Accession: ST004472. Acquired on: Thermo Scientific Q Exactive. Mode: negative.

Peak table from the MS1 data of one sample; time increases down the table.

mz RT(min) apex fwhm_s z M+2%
106.271 15.03 4.9e4 7 - -
646.018 15.05 3.9e5 7 - -
563.012 15.05 3.7e5 4 - -
155.032 15.05 2.9e5 15 - -
608.989 15.05 2.1e5 5 - -
621.008 15.05 1.9e5 17 - -
222.982 15.05 1.0e5 32 - -
100.010 15.05 7.0e4 2 - -
826.015 15.06 4.0e5 12 - -
308.030 15.06 3.9e5 24 - -
945.010 15.06 2.7e5 3 - -
867.017 15.06 2.6e5 6 - -
744.513 15.06 1.6e5 21 - -
304.961 15.06 1.1e5 19 - -
880.548 15.06 9.9e4 16 - -
198.975 15.06 9.0e4 9 - -
908.017 15.07 2.9e5 8 - -
921.547 15.07 2.0e5 6 - -
769.524 15.07 1.8e5 4 - -
879.498 15.07 9.8e4 14 - -
577.547 15.07 9.7e4 22 - -
224.130 15.07 9.7e4 33 - -
72.072 15.07 6.6e4 10 - -
158.939 15.08 2.7e5 12 - -
892.527 15.08 2.6e5 3 - -
619.019 15.08 2.6e5 24 - -
72.008 15.08 5.3e4 5 - -
140.986 15.09 3.3e5 12 - -
785.514 15.09 2.3e5 4 - -
813.014 15.09 1.7e5 21 - -
209.999 15.09 1.6e5 6 - -
388.275 15.09 1.2e5 12 - -
920.500 15.09 7.5e4 5 - -
933.027 15.10 4.1e5 9 - -
633.546 15.10 3.3e5 8 - -
949.018 15.10 3.3e5 2 - -
715.644 15.10 2.1e5 9 - -
388.272 15.10 1.8e5 17 - -
470.356 15.10 9.6e4 18 - -
456.017 15.10 7.0e4 8 - -
97.026 15.10 5.4e4 5 - -
471.008 15.10 2.5e5 4 - -
374.006 15.10 1.9e5 10 - -
586.998 15.10 8.4e4 3 - -
292.003 15.11 1.7e5 3 - -
224.131 15.11 8.3e4 7 - -
587.475 15.12 1.9e5 4 - -
99.037 15.12 6.5e4 6 - -
576.998 15.13 3.0e5 8 - -
710.479 15.13 2.9e5 7 - -
669.478 15.13 2.8e5 4 - -
751.481 15.13 2.3e5 6 - -
157.011 15.13 1.5e5 9 - -
792.983 15.13 1.5e5 6 - -
113.993 15.13 1.1e5 34 - -
140.008 15.13 7.2e4 6 - -
331.000 15.14 1.5e5 3 - -
635.991 15.15 3.3e5 4 - -
914.983 15.15 2.7e5 3 1 -
885.964 15.15 2.0e5 6 - -
676.992 15.15 1.8e5 3 - -
141.235 15.15 1.7e5 7 - -
534.492 15.16 4.1e5 3 - -
141.196 15.16 2.0e5 4 - -
140.798 15.16 1.9e5 5 - -
845.966 15.16 1.5e5 3 - -
360.989 15.16 1.5e5 10 - -
263.148 15.16 1.3e5 2 - -
688.974 15.16 1.2e5 4 - -
592.976 15.16 1.1e5 3 - -
636.492 15.16 1.1e5 3 - -
658.975 15.17 3.5e5 7 - -
512.985 15.17 2.5e5 6 2 -
238.994 15.17 2.5e5 7 - -
647.971 15.17 2.0e5 3 - -
565.968 15.17 1.9e5 6 - -
884.955 15.17 1.8e5 5 - -
754.974 15.17 1.7e5 5 - -
140.837 15.17 1.6e5 4 - -
803.961 15.17 1.5e5 5 - -
967.965 15.17 1.5e5 7 - -
710.981 15.17 1.4e5 4 - -
98.975 15.17 1.2e5 2 - -
104.035 15.17 1.0e5 6 - -
729.974 15.17 7.5e4 5 - -
587.976 15.17 5.4e4 2 - -
121.021 15.17 4.4e4 6 - -
223.069 15.17 4.2e4 2 - -
594.989 15.18 3.9e5 7 - -
740.978 15.18 2.1e5 5 - -
721.959 15.18 1.9e5 4 - -
606.969 15.18 1.6e5 5 - -
802.952 15.18 1.4e5 4 - -
227.086 15.18 1.4e5 4 - -
149.055 15.18 1.4e5 12 - -
576.972 15.18 1.3e5 8 - -
180.932 15.18 1.2e5 10 - -
201.020 15.19 2.0e5 6 - -
344.812 15.19 1.5e5 5 - -
554.490 15.19 1.2e5 5 2 -
595.491 15.19 1.0e5 8 - -
343.001 15.19 9.6e4 7 - -
463.969 15.19 9.3e4 5 - -
135.045 15.19 8.1e4 5 - -
180.037 15.20 4.0e5 5 - -
545.972 15.20 2.9e5 7 - -
307.997 15.20 2.8e5 5 - -
186.038 15.20 1.4e5 8 - -
638.947 15.20 1.2e5 7 - -
494.969 15.20 1.0e5 6 - -
318.068 15.20 9.0e4 8 - -
203.032 15.20 8.9e4 5 - -
720.950 15.20 8.8e4 5 - -
221.155 15.20 8.3e4 3 - -
140.838 15.20 7.8e4 3 - -
457.181 15.20 7.3e4 3 - -
225.994 15.21 3.5e5 5 - -
598.954 15.21 3.1e5 7 - -
197.048 15.21 3.0e5 6 - -
504.970 15.21 2.8e5 3 - -
118.051 15.21 2.0e5 17 - -
200.054 15.21 1.9e5 8 - -
639.956 15.21 1.5e5 5 - -
472.003 15.21 1.5e5 3 - -
181.087 15.21 1.3e5 10 - -
267.090 15.21 1.2e5 6 - -
99.038 15.21 1.1e5 6 - -
345.221 15.21 1.1e5 4 - -
263.148 15.21 1.0e5 6 - -
375.179 15.21 8.4e4 3 - -
590.967 15.21 7.9e4 6 - -
245.097 15.21 7.0e4 3 - -
198.975 15.21 5.3e4 6 - -
471.985 15.21 4.1e4 4 - -
120.016 15.22 4.1e5 6 - -
104.035 15.22 2.2e5 12 - -
141.966 15.22 2.2e5 3 - -
137.027 15.22 1.3e5 7 - -
508.964 15.22 1.1e5 5 - -
156.998 15.22 1.1e5 6 - -
258.047 15.22 7.8e4 7 - -
248.986 15.22 6.7e4 2 - -
140.009 15.22 6.1e4 10 - -
143.071 15.22 5.4e4 4 - -
166.983 15.23 4.2e5 6 - -
516.951 15.23 2.0e5 9 - -
434.948 15.23 1.8e5 13 - -
155.065 15.23 1.7e5 5 - -
265.075 15.23 1.6e5 5 - -
352.212 15.23 1.6e5 7 - -
185.076 15.23 1.3e5 5 - -
227.004 15.23 1.3e5 6 - -
239.039 15.23 1.2e5 2 - -
98.975 15.23 1.1e5 6 - -
118.041 15.23 1.1e5 18 - -
442.992 15.23 1.1e5 7 - -
262.877 15.23 9.5e4 2 - -
183.013 15.23 9.5e4 15 - -
82.003 15.23 9.3e4 5 - -
215.015 15.23 9.1e4 6 - -
426.961 15.23 7.7e4 7 - -
101.006 15.23 7.7e4 6 - -
176.044 15.23 7.0e4 4 - -
557.953 15.23 6.8e4 5 - -
222.030 15.23 6.6e4 2 - -
131.044 15.23 5.3e4 5 - -
198.991 15.23 5.3e4 4 - -
235.121 15.23 5.2e4 4 - -
196.994 15.24 4.1e5 7 - -
260.998 15.24 1.5e5 23 - -
278.986 15.24 9.5e4 9 - -
140.910 15.24 7.2e4 11 - -
92.034 15.24 7.1e4 8 - -
140.955 15.24 5.4e4 4 - -
411.983 15.24 4.1e4 3 - -
140.998 15.25 3.5e5 2 - -
283.028 15.25 1.2e5 19 - -
463.012 15.25 9.4e4 8 - -
119.058 15.25 7.8e4 4 - -
345.218 15.25 6.3e4 3 - -
123.048 15.25 6.2e4 6 - -
556.944 15.25 5.7e4 13 - -
139.023 15.25 4.1e4 10 - -
235.181 15.25 1.0e5 7 - -
149.944 15.25 9.9e4 8 - -
146.024 15.25 9.4e4 12 - -
365.031 15.25 6.7e4 4 - -
93.046 15.25 6.2e4 5 - -
233.154 15.25 5.8e4 7 - -
74.023 15.25 5.7e4 6 - -
451.983 15.25 5.3e4 7 - -
109.040 15.25 5.1e4 5 - -
340.050 15.25 4.8e4 6 - -
283.023 15.25 4.6e4 8 - -
168.066 15.25 4.6e4 3 - -
219.175 15.25 4.4e4 8 - -
90.019 15.25 4.1e4 5 - -
162.893 15.25 4.0e4 5 - -
577.949 15.25 3.8e4 6 - -
299.006 15.26 2.1e5 23 - -
105.038 15.26 1.6e5 20 - -
74.024 15.26 7.5e4 9 - -
147.946 15.27 2.4e5 38 - -
258.986 15.27 1.4e5 18 - -
98.975 15.27 1.1e5 5 - -
154.940 15.27 4.9e4 5 - -
196.073 15.27 4.7e4 11 - -
245.997 15.27 4.4e4 5 - -
257.015 15.27 4.2e4 4 - -
110.072 15.27 4.1e4 5 - -
248.996 15.27 3.7e4 6 - -
246.857 15.27 3.7e4 5 - -
83.025 15.28 4.0e5 6 - -
154.947 15.28 2.5e5 10 - -
352.945 15.28 2.2e5 15 - -
247.984 15.28 1.6e5 16 - -
232.979 15.28 9.8e4 8 - -
105.955 15.28 4.1e4 11 - -
704.918 15.28 3.9e4 8 - -
212.090 15.28 3.7e4 5 - -
235.953 15.29 2.4e5 6 - -
278.000 15.29 1.8e5 7 - -
100.010 15.29 1.5e5 23 - -
313.931 15.29 1.0e5 3 - -
242.994 15.29 7.3e4 5 - -
101.010 15.29 5.7e4 8 - -
137.036 15.29 5.6e4 21 - -
232.924 15.29 5.5e4 3 - -
320.047 15.29 4.6e4 2 - -
162.939 15.29 4.3e4 6 - -
161.035 15.29 3.7e4 6 - -
224.165 15.30 4.1e5 9 1 -
148.970 15.30 1.1e5 5 - -
103.956 15.30 7.0e4 11 - -
119.947 15.30 5.5e4 2 - -
355.978 15.30 5.5e4 3 - -
234.150 15.30 4.2e4 5 - -
244.993 15.30 3.6e4 2 - -
73.029 15.31 3.9e5 3 - -
147.962 15.31 7.5e4 5 - -
293.999 15.31 7.4e4 6 - -
173.957 15.31 5.5e4 4 - -
622.915 15.31 4.5e4 12 - -
352.006 15.32 3.9e4 4 - -
181.053 15.32 3.7e4 6 - -
183.004 15.32 3.7e4 6 - -
248.071 15.32 3.7e4 6 - -
97.026 15.32 3.6e4 3 - -
101.981 15.33 3.4e5 8 - -
76.970 15.33 1.7e5 13 - -
160.935 15.33 1.3e5 6 - -
239.039 15.33 8.3e4 7 - -
262.955 15.33 7.2e4 9 - -
126.950 15.33 5.9e4 11 - -
142.012 15.33 5.4e4 12 - -
474.940 15.33 3.9e4 8 - -
222.915 15.34 1.5e5 6 - -
135.971 15.34 1.0e5 9 - -
144.045 15.34 4.5e4 6 - -
236.953 15.35 2.7e5 5 - -
115.920 15.35 1.2e5 7 - -
132.923 15.35 7.5e4 11 - -
103.022 15.35 4.9e4 36 - -
156.944 15.35 4.7e4 6 - -
200.023 15.35 4.4e4 7 - -
171.957 15.35 4.4e4 5 - -
117.928 15.36 2.5e5 7 1 -
96.976 15.36 1.6e5 18 - -
159.939 15.36 1.1e5 6 - -
98.975 15.36 8.1e4 6 - -
118.927 15.36 7.6e4 7 - -
313.171 15.36 6.0e4 23 - -
173.957 15.36 5.0e4 3 - -
237.953 15.36 4.8e4 5 - -
99.926 15.37 1.6e5 9 - -
223.127 15.37 1.4e5 6 - -
106.041 15.37 8.9e4 11 - -
195.905 15.37 8.3e4 5 - -
99.038 15.37 7.7e4 5 - -
82.003 15.37 4.6e4 12 - -
182.988 15.37 4.1e4 8 - -
94.030 15.38 4.2e4 6 - -
134.973 15.39 4.8e4 31 - -
183.069 15.39 3.8e4 61 - -
158.989 15.40 9.3e4 48 - -
283.264 15.40 8.0e4 56 - -
270.942 15.41 2.0e5 43 - -
104.035 15.41 1.1e5 5 - -
256.995 15.41 6.0e4 81 - -
392.938 15.41 5.3e4 27 - -
254.961 15.41 4.1e4 11 - -
174.934 15.41 3.7e4 9 - -
100.985 15.43 1.4e5 31 - -
144.975 15.43 8.5e4 28 - -
125.899 15.44 3.3e5 64 - -
157.994 15.45 5.8e4 43 - -
98.975 15.46 5.7e4 5 - -
115.939 15.46 4.0e4 88 - -
222.914 15.47 8.8e4 5 - -
188.939 15.47 7.5e4 39 - -
180.066 15.47 3.8e4 37 - -
180.932 15.47 3.7e4 7 - -
105.955 15.47 3.6e4 9 - -
126.951 15.48 3.9e4 3 - -
134.047 15.51 2.3e5 13 - -
188.905 15.51 7.0e4 51 - -
130.060 15.53 4.6e4 9 - -
127.897 15.53 1.5e5 76 - -
147.022 15.53 5.5e4 7 - -
155.065 15.53 5.4e4 3 - -
145.050 15.53 3.6e4 26 - -
145.970 15.54 8.3e4 59 - -
186.103 15.55 1.2e5 55 - -
162.960 15.55 9.5e4 53 - -
140.999 15.55 7.7e4 2 - -
156.998 15.58 9.8e4 67 - -
365.051 15.58 7.4e4 64 - -
155.065 15.58 6.3e4 5 - -
376.906 15.58 5.2e4 38 - -
141.966 15.58 4.9e4 5 - -
146.909 15.58 3.9e4 10 - -
76.970 15.59 1.4e5 6 - -
99.037 15.61 4.8e4 4 - -
310.935 15.62 9.2e4 46 - -
147.022 15.62 6.1e4 21 - -
131.090 15.63 6.2e4 84 - -
101.981 15.64 1.5e5 12 - -
121.014 15.65 5.3e4 6 - -
130.060 15.65 4.2e4 5 - -
255.233 15.66 1.7e5 64 - -
141.003 15.66 7.5e4 4 - -
142.996 15.67 2.3e5 26 - -
155.065 15.67 6.5e4 3 - -
141.037 15.67 4.8e4 6 - -
76.970 15.69 1.4e5 2 - -
104.035 15.69 9.5e4 15 - -
141.041 15.72 4.0e4 13 - -
146.909 15.73 4.8e4 4 - -
334.896 15.73 4.5e4 42 - -
140.992 15.74 4.0e4 3 - -
142.074 15.74 3.7e4 10 - -
141.036 15.75 6.1e4 11 - -
294.903 15.76 5.2e4 42 - -
228.931 15.78 7.9e4 54 - -
155.065 15.79 7.0e4 8 - -
141.041 15.80 3.6e4 13 - -
211.882 15.81 7.1e4 40 - -
77.015 15.81 4.9e4 3 - -
116.973 15.83 5.1e4 4 - -
141.002 15.84 6.4e4 7 - -
263.097 15.88 4.2e4 13 - -
281.108 15.89 6.3e4 14 - -
104.035 15.90 7.5e4 3 - -
155.065 15.94 7.0e4 14 - -
104.035 15.95 7.5e4 8 - -
121.014 16.01 3.6e4 17 - -
140.964 16.02 3.2e5 5 - -
147.023 16.04 6.3e4 5 - -
141.070 16.05 3.9e5 9 - -
134.895 16.06 3.8e5 51 - -
270.003 16.06 2.3e5 109 - -
215.837 16.07 2.5e5 62 - -
217.836 16.07 1.1e5 60 - -
104.035 16.08 6.9e4 8 - -
147.022 16.08 5.4e4 11 - -
136.892 16.09 1.3e5 45 - -
313.931 16.09 7.6e4 25 - -
155.065 16.09 5.9e4 4 - -
135.895 16.09 4.8e4 46 - -
192.911 16.09 3.6e4 29 - -
271.998 16.10 8.6e4 101 - -
115.921 16.10 7.2e4 58 - -
131.035 16.10 5.7e4 105 - -
272.883 16.12 7.6e4 29 - -
96.960 16.14 7.2e4 99 - -
116.972 16.14 4.1e4 35 - -
162.893 16.15 4.3e4 66 - -
98.972 16.16 1.3e5 25 - -
155.065 16.16 5.9e4 3 - -
140.963 16.19 1.7e5 4 - -
140.963 16.21 3.3e5 10 1 -
140.964 16.23 2.1e5 4 1 -
104.035 16.26 6.4e4 5 - -
239.016 16.27 3.2e5 92 - -
155.065 16.30 7.6e4 16 - -
239.040 16.31 1.7e5 23 - -
104.035 16.38 6.6e4 16 - -
140.963 16.42 1.9e5 8 - -
140.964 16.44 1.8e5 11 - -
141.070 16.47 1.8e5 12 - -
147.023 16.59 4.3e4 6 - -
141.070 16.62 1.5e5 28 - -
141.069 16.63 1.1e5 5 - -
146.908 16.63 5.7e4 5 - -
156.998 16.64 9.3e4 16 - -
155.065 16.66 5.3e4 3 - -
140.964 16.68 1.1e5 8 - -
147.022 16.68 5.0e4 8 - -
146.909 16.71 4.8e4 6 - -
282.957 16.71 4.0e4 45 - -
